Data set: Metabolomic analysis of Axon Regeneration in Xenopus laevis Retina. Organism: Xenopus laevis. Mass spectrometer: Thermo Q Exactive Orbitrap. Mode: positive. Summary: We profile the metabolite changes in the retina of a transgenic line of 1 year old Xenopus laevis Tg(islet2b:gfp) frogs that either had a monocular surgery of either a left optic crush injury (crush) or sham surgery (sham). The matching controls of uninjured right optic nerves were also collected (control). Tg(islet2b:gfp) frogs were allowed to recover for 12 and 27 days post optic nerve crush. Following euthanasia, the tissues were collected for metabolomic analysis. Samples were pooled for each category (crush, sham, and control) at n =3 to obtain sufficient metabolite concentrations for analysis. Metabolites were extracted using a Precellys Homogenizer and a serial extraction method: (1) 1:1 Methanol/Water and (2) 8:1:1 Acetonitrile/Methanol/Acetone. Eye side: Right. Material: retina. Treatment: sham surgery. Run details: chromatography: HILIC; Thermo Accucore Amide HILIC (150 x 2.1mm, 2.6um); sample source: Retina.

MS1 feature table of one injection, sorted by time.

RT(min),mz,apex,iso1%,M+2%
2.25,180.088,4.9e5,-,-
2.25,429.318,4.9e5,-,-
2.25,415.302,4.8e5,-,-
2.25,394.352,4.8e5,-,-
2.25,222.170,4.8e5,-,-
2.25,155.118,4.7e5,-,-
2.25,796.540,4.7e5,-,-
2.25,340.393,4.7e5,-,-
2.25,487.360,4.7e5,-,-
2.25,368.288,4.6e5,-,-
2.25,410.346,4.6e5,-,-
2.25,240.966,4.6e5,-,-
2.25,673.340,4.5e5,-,-
2.25,528.409,4.4e5,-,-
2.25,508.580,4.4e5,-,-
2.25,494.565,4.4e5,-,-
2.25,155.154,4.4e5,-,-
2.25,629.313,4.4e5,-,-
2.25,380.336,4.3e5,-,-
2.25,340.357,4.3e5,-,-
2.25,148.096,4.3e5,-,-
2.25,479.095,4.3e5,-,-
2.25,506.323,4.2e5,-,-
2.25,454.373,4.1e5,-,-
2.25,703.378,4.1e5,-,-
2.25,696.436,4.0e5,-,-
2.25,473.343,4.0e5,-,-
2.25,136.062,4.0e5,-,-
2.25,277.077,4.0e5,-,-
2.25,438.502,3.9e5,-,-
2.25,230.247,3.9e5,-,-
2.25,115.123,3.9e5,-,-
2.25,91.054,3.8e5,-,-
2.25,303.141,3.8e5,-,-
2.25,376.356,3.8e5,-,-
2.25,516.388,3.7e5,-,-
2.25,511.084,3.7e5,-,-
2.25,485.244,3.7e5,-,-
2.25,252.143,3.6e5,-,-
2.25,459.328,3.5e5,-,-
2.25,613.340,3.5e5,-,-
2.25,255.156,3.4e5,-,-
2.25,644.492,3.4e5,-,-
2.25,104.109,3.3e5,-,-
2.25,429.371,3.3e5,-,-
2.25,391.193,3.3e5,-,-
2.25,396.455,3.3e5,-,-
2.25,713.442,3.2e5,-,-
2.25,542.425,3.2e5,-,-
2.25,474.290,3.2e5,-,-
2.25,452.518,3.2e5,-,-
2.25,573.296,3.2e5,-,-
2.25,702.535,3.2e5,-,-
2.25,336.273,3.1e5,-,-
2.25,280.190,3.1e5,-,-
2.25,399.249,3.1e5,-,-
2.25,600.466,3.1e5,-,-
2.25,550.349,3.1e5,-,-
2.25,296.242,3.1e5,-,-
2.25,830.500,3.0e5,-,-
2.25,193.133,3.0e5,-,-
2.25,531.385,3.0e5,-,-
2.25,460.310,3.0e5,-,-
2.25,658.509,2.8e5,-,-
2.25,97.040,2.8e5,-,-
2.35,79.990,6.6e5,-,-
2.37,285.327,1.6e5,-,-
2.45,95.061,1.5e6,-,-
2.45,597.338,1.4e6,32,-
2.45,566.344,1.3e6,33,35
2.45,587.273,1.3e6,-,-
2.45,641.364,1.2e6,27,-
2.45,664.461,1.2e6,47,3
2.45,409.182,1.2e6,18,-
2.45,342.336,1.1e6,-,-
2.45,553.312,1.1e6,26,-
2.45,296.294,1.1e6,-,-
2.45,453.208,1.1e6,-,-
2.45,493.312,1.0e6,35,-
2.45,121.016,9.3e5,-,-
2.45,675.325,9.0e5,23,-
2.45,497.234,8.3e5,-,-
2.45,685.391,8.1e5,35,-
2.45,631.299,7.9e5,59,41
2.45,509.286,7.2e5,40,-
2.45,543.247,7.2e5,-,-
2.45,581.364,6.6e5,-,-
2.45,527.273,6.4e5,46,41
2.45,742.448,6.2e5,32,25
2.45,121.974,6.1e5,-,-
2.45,414.335,5.7e5,-,-
2.45,285.327,5.4e5,-,-
2.45,132.003,5.3e5,-,-
2.45,571.299,5.1e5,-,-
2.45,729.416,4.9e5,29,-
2.45,81.988,4.8e5,-,-
2.45,481.261,4.7e5,-,-
2.45,71.082,4.3e5,-,-
2.45,115.123,4.2e5,-,-
2.45,752.513,4.2e5,-,-
2.45,482.404,4.0e5,-,-
2.45,753.516,3.7e5,-,-
2.45,589.270,3.6e5,-,-
2.45,146.980,3.5e5,-,-
2.45,228.232,3.5e5,-,-
2.45,438.378,3.5e5,-,-
2.45,525.286,3.3e5,-,-
2.45,472.362,3.2e5,-,-
2.45,545.245,3.1e5,-,-
2.45,763.377,3.1e5,-,-
2.45,150.127,3.1e5,-,-
2.45,585.286,3.1e5,-,-
2.45,659.351,3.0e5,52,-
2.45,796.539,2.8e5,54,-
2.45,428.336,2.8e5,-,-
2.45,703.377,2.8e5,-,-
2.45,188.164,2.8e5,-,-
2.45,398.240,2.6e5,-,-
2.45,370.367,2.5e5,-,-
2.45,713.441,2.4e5,-,-
2.45,526.430,2.3e5,-,-
2.45,669.416,2.3e5,-,-
2.45,673.339,2.3e5,-,-
2.45,773.443,2.1e5,-,-
2.45,468.388,2.1e5,-,-
2.45,830.501,2.1e5,-,-
2.45,485.244,2.0e5,-,-
2.45,286.273,2.0e5,-,-
2.45,439.221,2.0e5,-,-
2.45,382.439,2.0e5,-,-
2.45,425.286,1.9e5,-,-
2.45,410.346,1.9e5,-,-
2.45,87.702,1.9e5,-,-
2.45,87.703,1.8e5,-,-
2.45,87.706,1.7e5,-,-
2.45,213.232,1.7e5,-,-
2.45,283.174,1.6e5,-,-
2.45,573.296,1.6e5,-,-
2.45,454.372,1.6e5,-,-
2.45,604.440,1.5e5,-,-
2.45,740.461,1.5e5,-,-
2.47,312.362,1.5e6,22,-
2.47,118.123,1.5e6,-,-
2.47,488.357,1.5e6,31,-
2.47,365.156,1.4e6,19,-
2.47,314.304,1.4e6,18,-
2.47,272.258,1.4e6,-,-
2.47,212.149,1.3e6,-,-
2.47,277.104,1.3e6,-,-
2.47,155.144,1.3e6,-,-
2.47,198.097,1.3e6,-,-
2.47,520.331,1.3e6,27,-
2.47,242.284,1.2e6,22,-
2.47,321.130,1.2e6,29,-
2.47,270.278,1.2e6,13,-
2.47,328.232,1.2e6,-,-
2.47,300.289,1.2e6,13,58
2.47,393.208,1.2e6,17,-
2.47,116.107,1.1e6,-,-
2.47,313.320,1.1e6,-,-
2.47,348.325,1.1e6,24,-
2.47,654.396,1.1e6,38,30
2.47,195.122,1.1e6,-,-
2.47,215.125,1.1e6,-,-
2.47,69.045,1.1e6,-,-
2.47,359.221,1.1e6,-,-
2.47,374.341,1.1e6,23,-
2.47,119.118,1.1e6,-,-
2.47,133.076,1.1e6,-,-
2.47,270.315,1.1e6,24,-
2.47,388.393,1.1e6,29,-
2.47,522.318,1.0e6,38,25
2.47,196.205,1.0e6,-,-
2.47,698.422,1.0e6,43,30
2.47,81.045,1.0e6,-,-
2.47,144.982,1.0e6,-,-
2.47,564.357,9.8e5,17,-
2.47,111.092,9.2e5,-,-
2.47,444.331,9.2e5,25,-
2.47,130.159,9.1e5,-,-
2.47,160.133,9.0e5,-,-
2.47,312.289,8.9e5,28,-
2.47,708.487,8.7e5,33,-
2.47,285.289,8.5e5,-,-
2.47,91.054,8.4e5,-,-
2.47,123.079,8.3e5,-,-
2.47,240.180,8.2e5,-,-
2.47,153.138,8.2e5,-,-
2.47,336.236,8.1e5,-,-
2.47,100.112,8.0e5,-,-
2.47,354.408,7.9e5,19,-
2.47,366.291,7.9e5,39,32
2.47,313.197,7.8e5,-,-
2.47,195.149,7.8e5,-,-
2.47,331.208,7.8e5,-,-
2.47,182.190,7.7e5,-,-
2.47,437.234,7.6e5,-,-
2.47,371.091,7.6e5,22,-
2.47,478.292,7.3e5,33,29
2.47,338.260,7.2e5,-,-
